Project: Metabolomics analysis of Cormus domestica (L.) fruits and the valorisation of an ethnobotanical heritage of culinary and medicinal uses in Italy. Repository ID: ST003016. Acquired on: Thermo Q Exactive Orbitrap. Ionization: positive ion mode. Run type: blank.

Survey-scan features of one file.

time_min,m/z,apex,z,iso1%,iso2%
0.02,179.055,3.7e5,-,-,-
0.03,121.065,4.7e5,-,-,-
0.04,114.971,4.7e5,-,-,-
0.04,113.964,2.4e6,-,-,-
0.04,123.964,6.2e5,-,-,-
0.06,221.153,3.7e5,-,-,-
0.08,103.039,1.9e6,-,-,-
0.08,81.033,3.4e5,-,-,-
0.09,128.042,8.7e5,-,-,-
0.10,113.023,1.2e6,-,-,-
0.10,116.972,1.1e6,-,-,-
0.10,299.294,4.2e5,-,-,-
0.16,163.060,2.4e6,-,-,-
0.16,87.044,8.5e5,-,-,-
0.18,153.054,3.9e5,-,-,-
0.19,196.154,2.8e5,-,-,-
0.20,143.034,1.9e6,-,-,-
0.25,149.023,4.1e5,-,-,-
0.25,109.028,1.6e6,-,-,-
0.26,169.050,2.7e5,-,-,-
0.26,113.034,4.8e5,-,-,-
0.38,198.985,2.4e6,-,-,-
0.38,106.992,1.5e6,-,-,-
0.38,152.997,1.4e6,-,-,-
0.38,134.039,1.3e6,-,-,-
0.38,136.953,1.1e6,-,-,-
0.38,203.016,1.1e6,-,-,-
0.38,195.026,1.0e6,-,-,-
0.38,90.948,8.5e5,-,-,-
0.38,120.024,7.2e5,-,-,-
0.38,251.034,6.6e5,-,-,-
0.38,233.023,5.4e5,-,-,-
0.38,108.958,4.3e5,-,-,-
0.38,184.969,4.0e5,-,-,-
0.38,177.034,2.7e5,-,-,-
0.38,170.990,2.6e5,-,-,-
0.39,158.003,1.6e6,-,-,-
0.39,130.008,8.9e5,-,-,-
0.39,189.000,8.8e5,-,-,-
0.39,107.028,8.0e5,-,-,-
